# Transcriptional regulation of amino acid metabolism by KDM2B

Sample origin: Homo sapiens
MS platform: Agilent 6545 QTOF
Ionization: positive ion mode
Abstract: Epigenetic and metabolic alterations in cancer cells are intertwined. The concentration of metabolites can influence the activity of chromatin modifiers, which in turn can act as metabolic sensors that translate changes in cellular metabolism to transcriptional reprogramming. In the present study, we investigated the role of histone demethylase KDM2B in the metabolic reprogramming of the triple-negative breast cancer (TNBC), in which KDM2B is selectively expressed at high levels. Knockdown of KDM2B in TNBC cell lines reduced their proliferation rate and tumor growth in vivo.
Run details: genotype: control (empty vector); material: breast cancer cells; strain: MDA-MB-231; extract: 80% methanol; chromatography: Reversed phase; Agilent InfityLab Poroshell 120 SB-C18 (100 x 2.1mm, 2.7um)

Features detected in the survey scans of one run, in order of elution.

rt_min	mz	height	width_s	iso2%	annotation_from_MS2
2.19	220.0811	3.2e6	5	-	C8H14NO6+
2.22	305.0975	4.2e6	5	-
2.23	164.9843	5.4e6	33	-
2.23	401.1232	1.7e6	4	4
2.24	385.1278	1.1e7	4	3	S-adenosylhomocysteine, C14H20N6O5S [M+H]+
2.24	193.0677	2.9e6	4	-
2.27	320.0907	4.4e6	5	-
2.29	204.0627	4.8e6	6	-
2.29	282.0051	3.7e6	6	6
2.29	344.1333	1.6e6	8	-
2.30	182.0808	2.2e8	5	-
2.30	165.0543	2.0e7	5	-
2.30	136.0757	1.7e7	6	-
2.30	363.1548	9.3e6	4	2	C18H23N2O6+
2.30	123.0441	6.5e6	5	-
2.30	147.0438	2.6e6	5	-	C9H7O2+
2.30	119.0492	2.6e6	5	-
2.30	91.0545	1.8e6	5	-
2.30	296.0724	1.6e6	5	8
2.30	95.0495	1.5e6	6	-
2.31	322.1058	8.8e6	5	4
2.31	388.1091	2.2e6	6	-
2.32	260.1960	1.6e6	5	-	C12H26N3O3+
2.33	132.0654	4.7e6	6	-
2.34	338.1011	2.2e6	7	-	C11H20N3O7S+
2.37	156.1381	1.9e6	5	-	C9H18NO+
2.47	143.0813	4.2e6	10	-	C6H11N2O2+
2.47	157.0969	2.4e6	10	-
2.47	125.0708	1.7e6	10	-
2.55	268.1036	3.7e6	5	-
2.56	232.0259	3.0e6	6	7
2.58	132.1019	4.8e8	5	-
2.58	86.0970	7.3e7	5	-
2.58	263.1956	5.0e6	5	-	C12H27N2O4+
2.58	154.0834	3.4e6	5	-
2.60	218.1381	8.8e6	6	-
2.64	198.0870	2.4e6	4	-	C8H12N3O3+
2.67	150.9685	5.6e6	203	-
2.67	136.9529	1.6e6	67	-
2.71	380.1112	9.1e6	4	4
